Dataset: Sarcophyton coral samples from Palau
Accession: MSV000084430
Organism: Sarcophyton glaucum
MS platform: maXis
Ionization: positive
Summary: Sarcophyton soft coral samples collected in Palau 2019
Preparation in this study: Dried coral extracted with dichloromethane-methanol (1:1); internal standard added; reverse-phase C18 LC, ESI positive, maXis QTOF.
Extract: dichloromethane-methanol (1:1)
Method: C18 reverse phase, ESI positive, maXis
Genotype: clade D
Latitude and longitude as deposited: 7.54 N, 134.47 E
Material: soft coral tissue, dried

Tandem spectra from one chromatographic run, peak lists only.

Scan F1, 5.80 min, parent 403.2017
MZ	129.041	145.075	151.051	154.045	171.094	233.061	251.110	283.250	329.161	330.163	343.177	345.154	347.174	349.190	357.156	359.181	371.173	372.177	373.188	401.222	401.256	403.202
Abund	0.03	0.03	0.03	0.15	0.03	0.11	0.11	0.06	0.19	0.04	0.03	0.04	0.05	0.08	0.03	0.03	1.00	0.16	0.11	0.03	0.04	0.48

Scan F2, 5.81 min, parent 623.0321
MZ	154.986	234.960	252.971	289.928	325.203	331.943	351.951	353.944	393.962	413.972	415.965	455.983	457.979	475.990	477.983	540.004	541.008	558.015	623.031
Abund	0.09	0.04	0.08	0.05	0.08	0.07	0.05	0.04	0.13	0.11	0.08	0.15	0.05	0.17	0.28	0.72	0.08	0.25	1.00

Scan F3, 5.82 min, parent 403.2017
MZ	84.995	93.036	105.040	175.051	183.098	225.146	233.061	251.110	283.248	329.162	341.197	343.182	347.175	349.192	371.174	372.177	373.188	385.191	387.206	401.220	401.257	403.201
Abund	0.04	0.03	0.05	0.06	0.03	0.03	0.14	0.14	0.12	0.18	0.03	0.04	0.03	0.10	1.00	0.18	0.10	0.03	0.04	0.09	0.04	0.47

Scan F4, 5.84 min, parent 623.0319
MZ	289.930	327.217	331.942	351.951	393.963	413.970	415.965	455.981	457.979	475.987	477.985	540.003	541.007	558.015	623.032
Abund	0.05	0.04	0.09	0.07	0.14	0.10	0.12	0.13	0.05	0.16	0.33	0.86	0.10	0.28	1.00

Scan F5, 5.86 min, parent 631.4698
MZ	107.056	119.056	145.077	325.202	326.206	327.218	328.222	329.233	330.240
Abund	0.01	0.01	0.01	0.45	0.10	1.00	0.25	0.19	0.03

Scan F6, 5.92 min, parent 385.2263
MZ	91.021	95.053	107.056	116.042	121.074	131.059	133.074	145.078	147.093	157.075	159.093	225.025	299.045	323.182	324.186	325.201	326.206	327.216	341.165	359.180	383.213	385.226
Abund	0.09	0.08	0.24	0.09	0.07	0.06	0.07	0.09	0.09	0.07	0.15	0.22	0.08	0.12	0.07	0.37	0.10	0.10	0.12	0.10	0.44	1.00

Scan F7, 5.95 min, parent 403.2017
MZ	84.995	121.073	147.094	169.079	173.112	175.051	201.032	225.026	233.061	317.160	327.179	329.162	330.158	341.161	344.185	345.157	346.161	357.156	371.174	375.211	401.223	403.201
Abund	0.06	0.04	0.03	0.03	0.03	0.07	0.07	0.04	0.04	0.04	0.03	0.06	0.04	0.03	0.03	0.31	0.04	0.03	0.11	0.04	0.12	1.00

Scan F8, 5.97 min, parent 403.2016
MZ	84.994	105.039	107.055	119.057	133.075	147.093	159.007	159.091	169.079	175.053	201.031	233.061	327.152	329.150	331.178	343.182	345.163	345.228	357.163	371.179	401.221	403.202
Abund	0.11	0.11	0.13	0.08	0.08	0.08	0.09	0.09	0.09	0.16	0.13	0.13	0.11	0.15	0.11	0.11	0.16	0.10	0.10	0.28	0.45	1.00

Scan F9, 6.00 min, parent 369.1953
MZ	93.037	95.054	105.041	107.054	109.072	119.059	121.071	131.059	133.074	145.074	155.060	159.093	161.071	171.094	175.124	185.111	199.126	296.319	307.147	309.207	326.328	369.194
Abund	0.23	0.13	0.13	0.24	0.17	0.09	0.17	0.11	0.15	0.21	0.09	0.11	0.10	0.17	0.11	0.10	0.10	0.39	0.12	0.13	0.48	1.00

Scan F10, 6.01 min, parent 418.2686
MZ	133.074	136.046	145.076	150.064	159.092	198.037	205.123	211.130	218.133	219.139	281.129	286.199	343.187	354.268	355.271	356.272	357.175	359.243	403.244	404.243	416.245	418.268
Abund	0.01	0.03	0.01	0.06	0.01	0.02	0.01	0.01	0.19	0.05	0.01	0.02	0.02	0.47	0.07	0.01	0.01	0.02	0.03	0.01	0.01	1.00

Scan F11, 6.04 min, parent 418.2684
MZ	109.019	136.047	150.064	151.069	155.985	171.009	198.036	204.117	212.053	218.133	219.139	266.101	272.184	281.128	286.200	287.206	354.267	355.271	356.275	403.244	404.246	418.268
Abund	0.01	0.03	0.07	0.01	0.02	0.02	0.02	0.01	0.01	0.23	0.07	0.01	0.01	0.01	0.04	0.01	0.48	0.11	0.01	0.04	0.01	1.00

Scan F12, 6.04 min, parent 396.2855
MZ	81.036	95.053	107.055	108.018	109.071	121.073	123.088	135.090	137.106	182.132	196.150	197.152	208.151	209.154	222.168	236.184	250.201	264.217	276.218	332.284	333.287	334.292
Abund	0.09	0.10	0.05	0.46	0.09	0.06	0.19	0.03	0.05	0.04	0.19	0.03	0.21	0.03	0.03	0.03	0.07	0.17	0.08	1.00	0.21	0.03

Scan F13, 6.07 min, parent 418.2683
MZ	109.020	136.046	150.063	151.069	155.985	171.010	198.035	204.116	212.052	218.133	219.140	220.143	266.102	281.128	286.201	354.267	355.270	356.273	357.164	403.246	404.246	418.269
Abund	0.01	0.03	0.09	0.01	0.02	0.02	0.02	0.01	0.01	0.28	0.07	0.01	0.01	0.01	0.04	0.44	0.10	0.01	0.01	0.04	0.01	1.00

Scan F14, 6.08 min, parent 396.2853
MZ	81.036	93.038	95.053	108.017	109.071	121.072	123.089	135.091	137.107	145.074	147.091	149.107	159.092	177.143	182.131	196.149	208.150	250.201	264.217	276.215	332.283	333.288
Abund	0.11	0.07	0.16	0.46	0.09	0.08	0.25	0.05	0.08	0.05	0.05	0.05	0.07	0.05	0.05	0.19	0.26	0.06	0.27	0.06	1.00	0.16

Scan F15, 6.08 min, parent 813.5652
MZ	106.021	218.131	327.317	354.266	355.215	355.273	356.216	369.238	407.287	418.269	419.272	420.271	421.269	425.295	512.329
Abund	0.02	0.02	0.03	0.10	0.04	0.02	0.01	0.01	0.02	1.00	0.28	0.08	0.02	0.06	0.03

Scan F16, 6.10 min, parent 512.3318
MZ	71.051	75.008	85.067	88.006	98.953	99.086	106.020	113.103	127.120	154.986	167.983	172.998	185.995	324.315	327.315	328.320	338.298	402.255	407.284	425.295	426.302	478.323
Abund	0.06	0.18	0.14	0.43	1.00	0.05	0.31	0.04	0.04	0.75	0.05	0.40	0.13	0.05	0.38	0.09	0.05	0.20	0.12	0.22	0.05	0.05

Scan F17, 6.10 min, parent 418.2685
MZ	95.052	105.040	107.057	121.074	133.076	136.046	145.079	150.064	154.043	157.077	212.052	218.133	219.139	281.132	286.201	343.179	354.267	355.270	357.164	375.172	403.241	418.268
Abund	0.02	0.02	0.02	0.02	0.02	0.04	0.02	0.07	0.02	0.03	0.03	0.27	0.07	0.03	0.03	0.02	0.48	0.11	0.03	0.03	0.04	1.00

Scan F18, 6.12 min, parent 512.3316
MZ	85.068	88.006	98.953	106.019	154.986	172.998	185.996	306.304	324.313	327.314	407.283	425.297	463.305	470.349	471.307	473.351	478.323	479.352	479.854	481.316	489.324	507.333
Abund	0.27	0.33	0.90	0.45	0.92	0.39	0.24	0.44	0.27	0.29	0.14	0.37	0.15	0.30	0.16	0.16	0.24	1.00	0.61	0.27	0.25	0.18

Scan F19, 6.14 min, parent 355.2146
MZ	67.017	95.055	105.038	109.070	117.044	119.056	121.073	141.044	142.051	143.061	147.092	157.079	159.092	173.110	199.122	225.109	293.175	302.160	309.204	314.205	353.196	355.214
Abund	0.04	0.07	0.06	0.06	0.05	0.06	0.04	0.05	0.06	0.05	0.08	0.11	0.08	0.05	0.06	0.04	0.04	0.05	0.04	0.05	0.09	1.00

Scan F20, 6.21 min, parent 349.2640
MZ	95.054	105.040	107.055	109.035	109.071	119.057	121.073	123.052	133.075	135.054	145.075	147.092	159.092	161.108	173.110	179.121	180.125	193.137	195.083	293.198	331.252	349.264
Abund	0.02	0.01	0.02	0.07	0.01	0.02	0.02	0.17	0.03	0.02	0.03	0.03	0.02	0.01	0.02	1.00	0.13	0.03	0.01	0.08	0.03	0.24

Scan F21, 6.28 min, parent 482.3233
MZ	136.047	150.064	178.099	206.132	220.150	288.216	344.283	358.298	359.303	360.312	376.310	407.276	418.323	419.326	422.300	423.303	424.301	467.300	482.323
Abund	0.06	0.04	0.01	0.04	0.04	0.01	0.01	0.36	0.10	0.03	0.01	0.03	0.28	0.07	1.00	0.29	0.07	0.01	0.64

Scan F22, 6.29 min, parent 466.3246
MZ	84.047	98.953	142.001	154.986	294.303	295.306	296.310	312.314	313.317	392.284	393.288	448.313	449.316	466.324
Abund	0.02	0.02	0.01	0.06	1.00	0.23	0.02	0.25	0.06	0.06	0.01	0.06	0.02	0.08

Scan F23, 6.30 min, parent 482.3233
MZ	136.046	150.065	178.098	206.132	220.150	355.212	356.287	358.300	359.302	360.312	376.310	407.278	418.323	419.323	420.285	420.332	422.300	423.304	424.300	425.295	480.307	482.323
Abund	0.06	0.05	0.02	0.04	0.04	0.02	0.02	0.40	0.11	0.04	0.01	0.03	0.34	0.08	0.03	0.02	1.00	0.30	0.06	0.02	0.02	0.69

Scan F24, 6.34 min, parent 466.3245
MZ	85.068	98.953	104.077	154.986	294.302	295.306	296.310	312.313	313.316	392.284	393.293	407.156	423.248	426.260	427.264	448.312	449.317	463.237	463.298	464.230	466.326
Abund	0.01	0.02	0.03	0.05	1.00	0.25	0.02	0.24	0.07	0.06	0.01	0.02	0.01	0.01	0.01	0.07	0.02	0.08	0.01	0.18	0.09

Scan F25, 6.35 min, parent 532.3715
MZ	86.062	104.076	105.080	146.956	184.051	429.268	473.295	474.298	475.303	532.370
Abund	0.04	0.22	0.01	0.07	0.01	0.02	1.00	0.27	0.03	0.12

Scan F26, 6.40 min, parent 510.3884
MZ	86.063	98.954	104.076	105.079	124.971	166.040	184.052	185.054	492.379	508.373	510.388
Abund	0.11	0.01	1.00	0.06	0.23	0.04	0.76	0.04	0.01	0.01	0.64

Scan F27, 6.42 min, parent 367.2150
MZ	93.038	105.039	107.056	119.056	121.073	131.061	133.074	135.090	145.075	147.090	157.077	159.093	161.109	171.095	173.111	285.209	307.191	323.183	324.190	325.202	327.220	367.215
Abund	0.20	0.31	0.22	0.25	0.11	0.13	0.29	0.20	0.17	0.20	0.15	0.36	0.13	0.15	0.15	0.14	0.33	0.12	0.39	0.36	0.14	1.00

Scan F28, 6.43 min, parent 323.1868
MZ	81.036	95.054	97.066	105.039	113.029	119.055	121.074	133.075	135.089	157.079	161.106	161.957	171.095	177.107	183.095	185.111	187.122	197.115	201.139	213.145	221.033	323.187
Abund	0.03	0.04	0.03	0.06	0.02	0.04	0.02	0.05	0.05	0.04	0.03	0.03	0.03	0.02	0.02	0.03	0.02	0.02	0.02	0.03	0.03	1.00

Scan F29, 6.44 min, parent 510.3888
MZ	86.063	98.953	104.076	105.080	119.057	124.972	166.039	173.074	181.004	184.052	185.055	215.125	216.128	240.084	283.192	289.095	307.110	339.154	357.164	375.178	508.374	510.388
Abund	0.11	0.03	1.00	0.06	0.03	0.24	0.04	0.03	0.03	0.83	0.07	0.12	0.03	0.04	0.06	0.04	0.04	0.04	0.05	0.06	0.13	0.72

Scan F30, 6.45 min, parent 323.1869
MZ	93.036	95.054	105.041	107.054	117.043	119.055	121.071	123.052	128.996	129.042	129.963	143.058	145.078	147.091	157.074	159.056	171.093	173.109	175.123	189.143	199.128	323.187
Abund	0.02	0.02	0.03	0.04	0.02	0.02	0.02	0.01	0.01	0.02	0.01	0.01	0.02	0.02	0.03	0.01	0.02	0.02	0.01	0.01	0.01	1.00

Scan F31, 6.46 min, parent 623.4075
MZ	323.187	324.190	325.196	341.199	342.202	540.005
Abund	1.00	0.23	0.03	0.20	0.05	0.02

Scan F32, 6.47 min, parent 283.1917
MZ	105.039	107.055	119.057	143.060	145.074	157.077	159.093	161.072	169.079	171.094	175.089	183.095	185.111	199.128	209.114	213.109	215.124	223.130	227.125	255.195	265.180	283.192
Abund	0.28	0.27	0.36	0.30	0.40	0.47	0.37	0.28	0.28	0.35	0.29	0.24	0.31	0.33	0.24	0.29	0.28	0.34	0.41	0.35	0.33	1.00

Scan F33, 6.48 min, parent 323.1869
MZ	81.035	83.052	93.038	95.054	107.054	119.057	121.072	124.088	143.061	155.061	157.076	159.092	175.123	183.011	197.108	201.139	213.106	213.148	219.086	227.163	282.302	323.186
Abund	0.02	0.02	0.03	0.03	0.02	0.03	0.02	0.01	0.02	0.01	0.01	0.01	0.02	0.01	0.01	0.01	0.02	0.01	0.02	0.02	0.01	1.00

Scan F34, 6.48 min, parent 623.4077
MZ	323.187	324.190	325.198	341.199	342.202	393.963	455.982	475.989	477.985	540.004	558.016
Abund	1.00	0.22	0.04	0.20	0.05	0.01	0.01	0.01	0.02	0.06	0.02

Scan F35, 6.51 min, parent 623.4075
MZ	269.923	289.931	323.187	324.190	325.202	327.219	331.943	341.199	342.202	351.950	353.948	393.963	413.971	415.967	455.982	457.977	475.989	477.986	540.003	541.008	558.015	559.021
Abund	0.04	0.05	1.00	0.23	0.16	0.05	0.08	0.20	0.06	0.06	0.04	0.17	0.12	0.12	0.14	0.05	0.15	0.29	0.77	0.10	0.25	0.03

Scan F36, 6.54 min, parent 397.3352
MZ	70.029	95.055	97.045	105.038	109.070	113.040	115.057	116.061	119.056	121.071	131.059	141.041	145.075	149.106	157.076	159.091	264.259	309.158	334.298	361.315	379.323	395.304
Abund	0.08	0.02	0.04	0.02	0.02	0.02	1.00	0.06	0.03	0.05	0.03	0.07	0.02	0.03	0.03	0.03	0.02	0.03	0.03	0.03	0.06	0.02

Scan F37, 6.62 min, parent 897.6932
MZ	75.009	85.067	93.022	96.997	104.076	184.052	211.042	247.065	299.283	317.293	318.298	319.299	391.273	395.307	450.350	451.313	471.324	472.330	487.292	550.284	711.591	894.547
Abund	0.05	0.02	0.23	0.02	0.02	0.07	0.02	0.02	0.04	1.00	0.17	0.03	0.04	0.05	0.05	0.03	0.20	0.05	0.05	0.03	0.03	0.02

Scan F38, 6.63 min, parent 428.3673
MZ	84.995	85.068	85.998	95.054	97.070	109.071	123.090	144.076	145.079	267.254	285.267	311.281	369.291	370.295	428.367
Abund	0.84	0.01	0.04	0.01	0.01	0.01	0.01	0.13	0.01	0.05	0.02	0.02	0.19	0.04	1.00

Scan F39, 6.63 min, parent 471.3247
MZ	85.973	122.946	130.014	132.947	134.947	149.005	183.977	185.975	201.974	202.981	203.971	219.956	255.936	256.937	257.934	339.279	340.278	355.238	373.258	429.238	469.311	471.325
Abund	0.01	0.01	0.01	0.07	0.01	0.01	0.12	0.01	0.03	0.01	0.01	0.03	0.12	0.01	0.05	0.02	0.01	0.01	0.01	0.01	0.02	1.00

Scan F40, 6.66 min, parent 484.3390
MZ	136.047	146.983	150.064	162.950	178.098	206.133	220.149	338.332	339.335	360.314	361.318	409.291	410.296	411.297	419.319	419.818	440.281	441.285	458.292	481.331	481.832	484.339
Abund	0.04	0.12	0.03	0.01	0.01	0.02	0.02	0.05	0.01	0.32	0.08	0.18	0.10	0.03	0.02	0.01	0.06	0.02	0.02	0.03	0.03	1.00

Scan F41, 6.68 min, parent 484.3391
MZ	136.047	146.983	150.064	178.098	206.132	220.150	338.332	339.335	360.314	361.318	409.292	410.298	411.298	419.320	419.820	440.282	441.285	458.292	481.330	481.833	482.333	484.339
Abund	0.04	0.13	0.02	0.01	0.02	0.02	0.05	0.01	0.32	0.09	0.18	0.11	0.02	0.01	0.01	0.06	0.02	0.02	0.02	0.02	0.01	1.00

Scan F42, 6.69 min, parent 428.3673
MZ	84.995	85.067	85.999	95.054	97.069	109.071	123.089	144.076	145.081	267.255	285.269	369.291	370.296	428.367
Abund	0.98	0.01	0.03	0.02	0.01	0.01	0.02	0.15	0.01	0.05	0.02	0.19	0.05	1.00

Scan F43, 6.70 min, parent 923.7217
MZ	150.033	168.046	169.048	338.332	339.335	340.339	444.346	462.356	463.360	464.357	465.363	484.339	485.342
Abund	0.10	0.19	0.02	1.00	0.27	0.03	0.02	0.59	0.16	0.05	0.01	0.04	0.01

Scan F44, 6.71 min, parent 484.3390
MZ	136.047	137.051	145.973	146.983	150.066	206.132	220.148	338.329	339.336	346.298	360.314	361.317	362.323	409.292	410.298	411.300	412.299	440.280	441.287	481.326	481.828	484.339
Abund	0.06	0.01	0.01	0.13	0.02	0.02	0.02	0.02	0.01	0.01	0.34	0.10	0.01	0.19	0.12	0.03	0.01	0.03	0.01	0.01	0.01	1.00

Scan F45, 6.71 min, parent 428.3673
MZ	71.049	84.995	85.068	85.998	87.001	95.054	97.069	119.058	144.076	145.080	147.054	267.253	268.258	285.268	350.263	367.179	369.230	369.291	370.295	371.303	385.159	428.367
Abund	0.01	0.83	0.02	0.04	0.01	0.02	0.01	0.02	0.18	0.02	0.01	0.05	0.01	0.02	0.01	0.01	0.01	0.20	0.04	0.01	0.01	1.00

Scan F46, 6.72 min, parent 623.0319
MZ	289.930	323.187	324.191	325.202	331.943	351.953	353.946	393.963	413.970	415.966	455.983	457.977	475.990	477.985	540.004	541.006	558.015	623.032
Abund	0.05	0.27	0.07	0.05	0.09	0.05	0.05	0.16	0.10	0.10	0.17	0.04	0.16	0.30	0.81	0.08	0.26	1.00

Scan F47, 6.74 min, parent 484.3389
MZ	95.004	136.047	146.983	147.985	148.982	150.064	178.098	206.132	220.146	276.215	290.228	341.169	360.314	361.318	409.291	410.296	411.295	440.279	481.330	482.338	482.382	484.339
Abund	0.01	0.04	0.14	0.01	0.01	0.01	0.02	0.03	0.02	0.02	0.01	0.02	0.30	0.07	0.15	0.08	0.02	0.02	0.02	0.01	0.01	1.00

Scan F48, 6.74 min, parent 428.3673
MZ	84.995	95.054	105.039	107.058	109.072	144.076	145.077	157.083	159.096	163.125	175.123	179.017	183.010	209.029	267.253	285.266	341.166	369.289	370.297	385.161	409.306	428.367
Abund	1.00	0.05	0.03	0.03	0.07	0.17	0.03	0.03	0.03	0.03	0.04	0.02	0.03	0.03	0.03	0.03	0.03	0.20	0.05	0.03	0.03	0.98

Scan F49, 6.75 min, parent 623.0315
MZ	289.930	290.914	323.187	324.190	325.199	331.944	333.939	351.951	353.946	393.964	413.970	415.967	455.982	457.976	475.991	477.985	540.004	541.007	558.014	623.032
Abund	0.04	0.04	0.31	0.06	0.04	0.10	0.04	0.07	0.04	0.16	0.11	0.09	0.13	0.05	0.17	0.32	0.84	0.10	0.23	1.00

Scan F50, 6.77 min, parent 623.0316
MZ	269.922	289.932	323.187	324.191	325.200	331.944	351.950	353.945	393.963	413.970	415.967	455.982	457.978	475.988	477.984	540.004	541.007	558.014	623.032
Abund	0.04	0.05	0.44	0.09	0.06	0.09	0.06	0.04	0.17	0.10	0.10	0.14	0.06	0.19	0.30	0.87	0.11	0.29	1.00

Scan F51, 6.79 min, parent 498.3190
MZ	258.167	336.315	438.295	439.299	440.296	483.333	498.319
Abund	0.02	0.01	1.00	0.32	0.08	0.01	0.49

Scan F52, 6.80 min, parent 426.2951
MZ	84.995	130.002	138.026	139.034	139.989	149.058	152.042	166.060	208.110	222.129	236.147	264.179	278.197	291.256	334.260	346.298	347.302	362.293	363.298	369.289	411.270	426.295
Abund	0.04	0.02	0.07	0.03	0.01	0.01	0.03	0.03	0.02	0.03	0.01	0.01	0.01	0.01	0.01	0.06	0.02	0.21	0.06	0.01	0.03	1.00

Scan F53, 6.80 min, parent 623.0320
MZ	287.935	289.929	323.187	324.191	325.202	331.943	351.950	353.949	373.953	393.963	395.960	413.970	415.965	455.982	457.979	475.989	477.985	540.004	541.007	558.015	623.032
Abund	0.04	0.05	0.75	0.15	0.05	0.07	0.07	0.04	0.05	0.20	0.04	0.11	0.10	0.16	0.06	0.18	0.31	0.82	0.07	0.25	1.00

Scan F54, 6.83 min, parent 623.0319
MZ	289.930	323.187	324.191	331.944	351.950	393.963	413.970	415.966	455.982	457.979	475.989	477.986	478.983	540.004	541.007	558.015	623.032
Abund	0.05	0.37	0.09	0.08	0.06	0.16	0.12	0.11	0.15	0.05	0.19	0.30	0.04	0.86	0.09	0.26	1.00

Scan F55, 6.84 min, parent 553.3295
MZ	119.057	121.073	133.074	143.059	145.075	157.077	169.078	171.094	173.110	181.079	183.095	195.096	196.104	197.111	207.097	209.112	211.129	223.129	225.145	235.132	237.147	553.329
Abund	0.35	0.43	0.36	0.32	0.44	0.52	0.42	0.52	0.30	0.43	0.39	0.37	0.50	0.51	0.37	0.42	1.00	0.37	0.34	0.43	0.41	0.78

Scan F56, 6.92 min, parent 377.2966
MZ	95.053	109.034	121.072	123.052	135.054	147.092	179.121	180.125	193.137	317.271	321.233	359.285	377.296
Abund	0.01	0.04	0.01	0.08	0.01	0.01	1.00	0.10	0.03	0.01	0.01	0.03	0.26

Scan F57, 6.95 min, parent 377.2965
MZ	95.053	107.056	109.035	109.071	119.057	121.072	123.052	124.054	131.058	135.054	135.090	137.070	147.091	165.103	179.121	180.124	181.129	193.138	321.231	322.234	359.285	377.296
Abund	0.01	0.02	0.06	0.01	0.01	0.02	0.17	0.02	0.01	0.03	0.02	0.02	0.01	0.01	1.00	0.13	0.01	0.03	0.10	0.02	0.03	0.40

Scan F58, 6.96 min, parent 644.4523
MZ	104.076	105.080	132.075	262.239	264.254	265.256	280.250	325.200	339.180	341.196	500.481	501.480	502.494	503.498	518.487	520.506	521.509	522.519	641.417	641.554	642.421	644.453
Abund	0.40	0.03	0.14	0.02	0.07	0.02	0.04	0.02	0.02	0.02	0.03	0.01	0.09	0.03	0.03	0.09	0.03	0.01	0.05	0.01	0.03	1.00

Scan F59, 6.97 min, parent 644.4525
MZ	104.076	105.079	121.071	132.075	133.077	262.238	264.253	280.249	325.201	327.218	341.196	500.479	502.495	503.497	518.492	519.493	520.504	521.508	641.421	641.558	642.420	644.453
Abund	0.35	0.02	0.01	0.15	0.01	0.03	0.10	0.05	0.02	0.02	0.02	0.04	0.11	0.03	0.04	0.02	0.13	0.05	0.06	0.02	0.04	1.00

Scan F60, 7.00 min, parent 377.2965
MZ	95.053	105.039	107.055	109.035	109.070	119.057	121.073	123.052	124.056	133.075	135.054	135.090	137.069	179.122	180.124	303.218	317.270	321.231	322.235	335.249	359.285	377.296
Abund	0.08	0.04	0.06	0.09	0.06	0.05	0.09	1.00	0.07	0.07	0.07	0.04	0.09	0.50	0.06	0.07	0.05	0.71	0.15	0.04	0.10	1.00

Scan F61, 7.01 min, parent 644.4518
MZ	104.076	262.238	264.254	265.259	280.250	325.201	327.216	341.196	342.203	355.179	357.192	500.479	502.494	503.497	518.492	519.496	520.507	521.511	641.416	641.556	642.421	644.448
Abund	0.28	0.16	0.86	0.17	0.35	0.12	0.12	0.17	0.08	0.14	0.13	0.33	0.85	0.33	0.33	0.12	0.82	0.29	0.57	0.13	0.33	1.00

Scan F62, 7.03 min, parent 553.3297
MZ	119.056	121.073	133.073	143.061	145.076	157.077	159.094	169.077	171.094	173.111	181.078	196.103	197.074	197.112	199.094	209.114	211.129	212.136	235.129	263.126	319.193	553.329
Abund	0.27	0.36	0.24	0.24	0.23	0.34	0.30	0.47	0.39	0.34	0.26	0.47	0.23	0.36	0.23	0.22	1.00	0.33	0.25	0.36	0.75	0.85

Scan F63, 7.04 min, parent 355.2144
MZ	95.053	96.050	98.945	117.041	119.057	121.036	121.073	142.050	145.077	158.082	181.079	197.114	206.092	230.119	230.989	284.280	310.329	311.171	312.182	341.165	353.193	355.214
Abund	0.02	0.02	0.04	0.03	0.05	0.05	0.04	0.03	0.02	0.03	0.03	0.02	0.02	0.02	0.03	0.07	0.03	0.03	0.04	0.03	0.03	1.00
